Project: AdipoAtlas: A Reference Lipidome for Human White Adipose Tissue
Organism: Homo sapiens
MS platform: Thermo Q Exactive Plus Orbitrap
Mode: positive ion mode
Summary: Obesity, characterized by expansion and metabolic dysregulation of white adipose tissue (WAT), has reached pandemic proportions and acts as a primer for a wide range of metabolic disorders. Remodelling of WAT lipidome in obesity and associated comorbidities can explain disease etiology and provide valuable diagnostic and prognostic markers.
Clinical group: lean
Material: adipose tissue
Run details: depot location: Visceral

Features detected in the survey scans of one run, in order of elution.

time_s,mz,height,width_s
500,487.343,7.8e5,8
502,102.092,2.1e6,5
503,395.277,1.1e6,10
504,102.092,1.7e6,2
504,214.084,8.0e5,15
506,214.084,8.0e5,6
507,408.368,1.1e6,9
508,102.092,2.4e6,13
510,214.084,7.2e5,5
512,100.076,5.2e6,18
513,364.342,1.7e6,9
513,393.199,5.8e5,10
514,546.353,2.2e6,12
515,214.084,8.0e5,10
516,384.347,5.9e5,86
516,104.107,3.7e6,19
516,714.536,7.3e5,7
517,114.092,1.3e6,26
517,353.266,4.8e6,10
518,105.954,6.2e5,267
521,303.289,1.8e6,9
521,320.316,1.8e6,9
521,506.457,1.5e6,10
521,308.295,8.5e5,10
521,670.510,6.0e5,9
521,282.279,2.4e6,10
521,102.092,2.0e6,5
521,214.095,9.2e5,22
522,214.084,7.8e5,7
523,758.483,9.1e5,8
525,114.092,1.2e6,7
525,363.253,6.6e5,16
525,386.326,2.4e6,10
526,102.092,2.1e6,4
526,626.484,7.4e5,8
527,214.084,9.2e5,8
528,102.092,1.6e6,2
528,228.196,6.2e5,9
529,395.256,1.7e6,11
529,357.300,1.7e6,9
529,374.326,1.6e6,9
529,159.011,8.8e5,183
530,214.095,8.2e5,16
531,100.076,5.2e6,27
531,104.107,1.2e6,6
533,582.458,9.0e5,9
536,103.956,1.4e6,201
539,538.431,1.2e6,9
541,214.084,9.5e5,20
541,121.966,7.3e5,272
542,146.980,5.2e6,101
542,214.095,6.4e5,6
543,518.457,5.9e6,9
543,102.092,2.6e6,15
543,226.951,1.9e6,29
543,114.092,1.3e6,27
546,102.092,2.0e6,3
546,494.405,2.0e6,9
547,220.935,9.2e5,34
547,141.000,3.2e6,56
547,214.095,9.9e5,19
547,217.089,7.5e5,187
549,117.018,1.3e6,9
550,341.269,5.1e6,9
550,363.250,3.9e6,8
550,229.143,1.2e6,9
550,379.224,7.3e5,8
552,450.379,2.2e6,9
554,226.951,1.9e6,15
554,220.934,1.0e6,3
555,520.421,7.0e5,8
555,468.441,8.5e5,8
556,102.092,2.4e6,11
556,420.324,4.1e6,11
556,334.310,2.3e6,10
556,214.084,1.1e6,13
557,103.956,1.3e6,7
557,513.387,6.6e5,7
557,364.357,1.0e6,10
557,213.185,8.6e5,9
558,785.710,3.5e6,8
558,374.326,1.3e6,9
558,763.728,1.1e6,6
558,105.954,6.5e5,37
558,389.326,6.4e5,8
559,406.352,1.9e6,9
559,266.284,1.2e6,9
559,125.986,1.3e6,38
560,102.092,2.7e6,2
560,228.196,4.8e6,9
560,244.191,1.3e6,10
560,382.381,1.0e6,9
561,408.308,1.4e6,10
561,678.790,6.3e5,9
562,382.357,7.2e5,9
563,476.395,7.7e5,8
563,226.951,1.7e6,6
563,664.115,8.0e5,13
564,464.410,9.8e5,8
564,468.357,1.9e6,9
565,102.092,2.0e6,2
565,469.365,2.3e6,8
565,345.300,1.1e6,8
565,459.344,8.5e5,12
565,214.095,8.4e5,7
565,663.781,6.5e5,12
566,114.092,1.4e6,13
566,100.076,5.3e6,17
566,485.339,1.4e6,8
567,214.084,1.0e6,7
567,367.282,1.2e6,9
567,362.326,1.0e6,9
567,214.085,8.6e5,8
568,114.092,1.3e6,2
568,432.368,7.1e5,8
569,466.329,6.2e5,10
570,214.095,9.1e5,23
570,480.426,6.4e5,9
571,649.105,1.0e6,13
571,223.133,1.8e6,9
572,103.956,1.4e6,48
572,270.279,1.3e6,9
573,220.935,9.7e5,20
573,288.922,1.4e6,80
573,634.765,1.2e6,15
573,435.347,6.5e5,8
575,635.099,7.3e5,15
575,214.085,7.0e5,3
576,102.092,2.2e6,8
576,634.430,1.6e6,13
578,619.755,1.8e6,13
578,102.092,2.2e6,13
578,413.266,1.7e6,42
578,393.297,1.5e6,34
578,125.986,1.3e6,20
578,379.318,1.0e6,9
579,100.076,5.4e6,10
579,226.951,2.0e6,26
579,220.935,9.6e5,29
580,214.084,9.7e5,15
580,605.079,1.8e6,15
582,125.986,1.2e6,11
585,590.404,2.0e6,15
585,876.588,7.0e5,17
588,328.321,2.2e6,9
588,575.729,1.8e6,15
589,409.331,5.5e6,9
589,431.313,9.0e5,8
589,350.303,6.7e5,10
590,401.341,4.0e6,9
590,854.575,1.1e6,16
590,436.400,7.2e5,9
591,576.063,1.5e6,15
594,102.092,2.0e6,6
594,833.566,7.6e5,15
594,223.133,6.1e5,9
595,226.951,1.8e6,7
596,832.562,1.7e6,14
596,339.287,1.2e6,8
596,561.053,1.0e6,16
597,810.549,2.1e6,16
598,146.980,5.1e6,46
599,223.096,8.5e5,96
600,141.000,3.3e6,70
600,214.095,8.7e5,7
600,546.712,5.9e5,11
601,811.051,1.8e6,16
601,365.303,6.6e5,9
601,503.371,6.5e5,20
601,102.092,2.7e6,14
602,226.951,1.5e6,4
602,114.092,1.4e6,63
603,100.076,5.6e6,19
603,788.536,2.4e6,14
603,164.013,8.3e5,120
604,125.986,1.2e6,47
604,214.084,1.0e6,23
606,214.084,1.0e6,10
606,789.539,9.8e5,16
607,482.360,4.4e6,11
607,909.783,4.0e6,6
607,766.523,2.3e6,17
608,100.076,5.8e6,2
608,534.374,1.9e6,10
608,118.065,2.2e6,218
610,100.076,4.9e6,3
610,395.214,7.2e5,11
610,103.956,1.5e6,4
611,433.331,5.8e6,9
611,146.980,5.0e6,10
611,193.086,1.9e6,9
611,450.358,1.1e6,9
611,151.075,6.0e5,7
612,285.298,2.3e6,10
612,501.355,2.2e6,11
612,745.513,8.4e5,16
612,389.197,6.2e5,12
613,214.095,1.0e6,15
613,744.510,2.0e6,17
613,400.378,1.2e6,9
613,159.011,1.0e6,88
613,332.292,8.9e5,9
615,100.076,5.8e6,12
615,102.092,2.3e6,7
615,392.373,1.0e6,9
615,422.360,8.5e5,8
615,158.154,6.5e5,13
616,396.383,9.2e5,9
616,551.425,7.2e5,8
616,167.034,5.9e5,10
617,279.159,2.3e6,14
617,226.951,1.4e6,8
618,223.096,7.3e5,7
618,103.956,1.4e6,30
618,214.084,9.1e5,8
619,429.240,3.4e6,8
619,102.092,2.4e6,7
619,722.497,1.7e6,17
620,214.084,8.4e5,3
621,723.500,6.3e5,16
622,226.951,2.1e6,6
623,549.409,3.5e6,8
623,567.420,2.5e6,8
624,700.484,1.4e6,17
624,141.000,3.3e6,5
625,214.084,1.2e6,16
625,565.404,1.3e6,9
625,220.935,1.1e6,20
627,102.092,2.1e6,7
627,700.985,9.8e5,19
628,678.972,9.1e5,15
628,223.096,8.3e5,37
631,146.980,5.2e6,19
631,141.000,3.2e6,4
631,214.095,8.9e5,20
631,678.471,9.8e5,18
631,105.954,6.3e5,34
633,393.297,2.6e6,12
633,388.342,1.7e6,13
633,401.341,8.6e5,10
633,102.092,2.1e6,2
633,114.092,1.3e6,5
635,656.458,8.7e5,13
637,374.282,1.2e6,10
638,159.011,1.0e6,20
638,319.300,7.0e5,10
639,214.084,1.0e6,18
640,358.308,4.0e6,10
640,141.000,3.2e6,10
640,403.357,1.4e6,9
640,125.986,1.1e6,59
641,443.349,7.4e5,10
641,164.013,8.3e5,75
642,103.956,1.4e6,2
644,476.329,9.1e5,77
645,146.980,5.2e6,11
645,342.337,1.2e6,9
647,214.094,6.5e5,10
647,325.310,8.5e5,10
648,397.271,6.5e5,11
649,159.011,1.0e6,5
649,593.442,6.1e5,7
649,105.954,5.8e5,15
650,103.956,1.4e6,19
651,348.347,1.2e6,10
651,423.347,7.5e5,9
652,141.000,3.6e6,24
652,214.095,1.0e6,23
652,217.089,9.0e5,164
654,658.449,7.9e5,14
654,603.426,7.3e5,8
655,214.084,9.6e5,11
656,159.011,9.9e5,7
657,643.774,1.0e6,15
659,226.951,2.2e6,36
659,214.084,1.2e6,15
659,644.108,9.3e5,15
659,629.767,7.1e5,15
661,102.092,2.5e6,32
661,629.098,1.3e6,16
661,581.413,1.1e6,7
661,644.442,5.9e5,13
663,149.023,1.6e6,33
663,103.956,1.5e6,10
663,214.095,1.1e6,11
663,527.403,7.6e5,9
663,145.986,6.0e5,678
665,614.423,1.3e6,16
666,614.757,1.6e6,15
667,102.092,2.2e6,5
668,559.400,1.2e6,9
668,220.934,1.0e6,39
668,505.390,7.4e5,8
670,463.378,2.2e6,11
670,600.416,7.1e5,15
670,603.374,6.3e5,8
670,581.392,2.4e6,8
670,599.748,1.5e6,17
670,312.326,1.0e6,11
670,459.302,6.7e5,77
672,223.096,8.6e5,31
672,483.377,6.9e5,9
673,102.092,1.7e6,4
673,103.956,1.3e6,5
675,214.085,9.3e5,5
675,159.030,6.2e5,5
675,146.980,5.2e6,31
675,585.072,1.4e6,11
675,324.326,1.2e6,10
676,868.591,8.4e5,13
677,537.387,9.9e5,9
678,214.095,9.8e5,4
678,461.363,6.3e5,9
678,570.397,8.8e5,15
678,539.403,6.0e5,8
679,146.980,4.7e6,4
681,102.092,2.1e6,13
681,846.578,1.2e6,15
681,433.331,7.0e5,10
682,825.066,1.3e6,15
683,103.956,1.4e6,7
683,368.425,6.0e5,14
683,141.000,3.5e6,22
683,214.084,1.2e6,18
683,105.954,7.0e5,52
686,824.565,1.4e6,15
686,220.934,1.1e6,11
687,515.374,8.4e5,8
688,103.956,1.5e6,17
688,159.011,1.2e6,19
689,102.092,3.1e6,9
689,802.552,1.5e6,17
689,517.390,6.9e5,7
689,114.092,1.4e6,58
689,435.347,6.1e5,10
692,164.921,8.0e5,228
694,141.000,3.4e6,5
694,214.095,1.0e6,15
694,236.071,6.5e5,15
694,226.951,2.4e6,48
694,159.030,6.8e5,19
695,223.096,8.7e5,8
695,146.980,5.2e6,16
696,549.409,7.0e5,9
696,780.539,1.6e6,17
696,114.092,1.2e6,3
696,360.323,1.2e6,33
696,159.011,1.2e6,6
699,419.315,2.2e6,60
699,758.525,1.4e6,17
699,441.297,1.4e6,24
699,336.326,6.0e5,13
700,288.922,1.6e6,109
701,220.934,1.1e6,31
701,216.923,7.5e5,121
702,103.956,1.3e6,6
702,214.095,9.5e5,18
702,502.344,7.9e5,8
704,391.288,7.3e5,6
704,159.030,6.5e5,16
704,102.092,2.5e6,10
704,759.027,1.3e6,17
704,737.014,1.0e6,17
705,114.092,1.3e6,11
705,159.011,1.1e6,3
705,298.310,9.5e5,10
706,149.023,1.7e6,26
707,736.512,1.5e6,16
707,214.084,1.2e6,18
707,283.206,2.6e6,8
707,223.133,7.2e5,10
708,313.329,5.9e5,12
709,226.951,2.1e6,4
709,466.366,4.0e6,12
709,312.326,2.7e6,13
709,714.499,1.0e6,17
709,410.399,7.0e5,8
709,158.154,7.0e5,87
709,518.379,6.2e5,9
709,937.579,5.6e5,7
710,877.794,5.2e6,7
710,102.092,2.3e6,4
710,149.023,1.6e6,6
710,114.092,1.3e6,5
710,103.956,1.2e6,6
710,141.000,3.4e6,3
710,125.986,1.1e6,17
710,223.096,8.9e5,16
711,214.095,1.0e6,20
712,102.092,2.1e6,2
714,141.000,3.6e6,8
715,149.023,1.7e6,3
716,114.092,1.3e6,3
716,146.980,5.4e6,23
716,102.092,2.9e6,7
716,159.011,1.2e6,11
717,692.486,7.8e5,16
717,226.951,2.2e6,7
718,100.076,5.5e6,8
718,114.092,1.3e6,5
